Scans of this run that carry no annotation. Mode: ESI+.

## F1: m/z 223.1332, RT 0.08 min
93.071 / 25
95.050 / 17
99.046 / 22
111.970 / 52
121.067 / 17
123.082 / 17
129.980 / 25
137.098 / 19
137.966 / 18
155.975 / 100
156.984 / 23
165.055 / 30
165.093 / 23
174.995 / 25
177.959 / 53
200.972 / 92
207.141 / 27
223.136 / 25

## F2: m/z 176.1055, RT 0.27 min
82.053 / 30
83.061 / 4
86.025 / 4
88.022 / 35
93.071 / 6
94.054 / 18
95.061 / 10
107.050 / 5
108.069 / 13
124.035 / 4
134.071 / 33
135.079 / 100
136.085 / 4
149.025 / 4
149.097 / 4
176.106 / 68

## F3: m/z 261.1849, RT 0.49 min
116.054 / 3
149.023 / 38
205.124 / 7
261.185 / 100

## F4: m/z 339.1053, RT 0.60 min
85.030 / 2
97.066 / 2
99.045 / 2
120.081 / 10
123.046 / 2
143.072 / 2
166.086 / 10
182.084 / 2
185.045 / 3
194.997 / 1
206.095 / 2
208.085 / 2
236.025 / 3
261.131 / 22
293.005 / 6
315.983 / 3
333.993 / 2
339.105 / 100

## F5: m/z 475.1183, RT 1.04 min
86.098 / 3
114.091 / 17
123.046 / 3
125.098 / 4
140.070 / 12
159.078 / 2
279.089 / 4
345.133 / 5
404.120 / 2
475.120 / 100

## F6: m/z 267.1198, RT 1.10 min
81.071 / 2
91.055 / 3
93.071 / 2
95.051 / 2
97.066 / 1
99.046 / 3
107.087 / 2
109.066 / 2
123.082 / 2
136.063 / 2
162.093 / 2
166.089 / 2
167.071 / 1
173.098 / 1
207.102 / 2
208.097 / 3
209.079 / 3
267.120 / 100

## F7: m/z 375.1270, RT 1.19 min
86.097 / 2
99.082 / 1
123.045 / 5
137.061 / 5
217.085 / 2
231.035 / 1
231.086 / 2
271.205 / 5
299.095 / 4
311.094 / 1
313.126 / 11
314.131 / 1
315.107 / 2
317.124 / 2
329.102 / 13
330.111 / 2
357.123 / 1
375.126 / 100

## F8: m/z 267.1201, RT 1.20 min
81.071 / 59
93.071 / 34
95.050 / 30
95.087 / 45
97.066 / 46
99.045 / 49
99.082 / 53
107.087 / 33
109.066 / 51
121.066 / 37
123.081 / 74
136.063 / 35
162.093 / 49
208.100 / 46
209.078 / 100
244.889 / 35
245.011 / 82
249.114 / 40

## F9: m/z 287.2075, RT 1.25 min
87.046 / 16
90.977 / 25
99.046 / 16
104.072 / 18
104.108 / 31
123.046 / 20
123.082 / 16
127.041 / 27
130.123 / 98
135.046 / 22
139.040 / 21
182.154 / 41
184.172 / 20
212.074 / 25
228.163 / 18
230.081 / 49
271.119 / 51
287.208 / 100

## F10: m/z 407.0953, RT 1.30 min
91.056 / 3
102.101 / 2
123.045 / 4
151.040 / 4
167.070 / 16
190.096 / 2
205.085 / 5
209.082 / 4
221.079 / 3
225.113 / 12
264.287 / 3
283.179 / 14
287.146 / 17
303.091 / 17
304.095 / 3
328.237 / 5
346.170 / 4
407.096 / 100

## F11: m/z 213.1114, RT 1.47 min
81.070 / 15
93.070 / 20
95.050 / 20
95.086 / 15
99.044 / 20
107.086 / 44
109.066 / 36
111.081 / 25
123.081 / 28
131.086 / 16
135.080 / 24
149.096 / 35
151.075 / 63
153.091 / 65
169.086 / 100
177.091 / 42
195.101 / 96
213.110 / 57

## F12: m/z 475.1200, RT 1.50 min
86.098 / 1
95.986 / 1
113.072 / 2
115.088 / 2
123.045 / 1
140.070 / 5
151.042 / 1
159.076 / 11
176.103 / 8
182.027 / 7
211.032 / 1
215.130 / 2
304.004 / 1
344.083 / 1
437.483 / 1
475.120 / 100

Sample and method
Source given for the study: drinking fountain
MS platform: Q Exactive
Preparation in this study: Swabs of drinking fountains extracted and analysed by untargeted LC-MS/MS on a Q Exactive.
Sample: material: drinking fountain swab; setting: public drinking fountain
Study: Wide MS Course Human Habitat Group 5
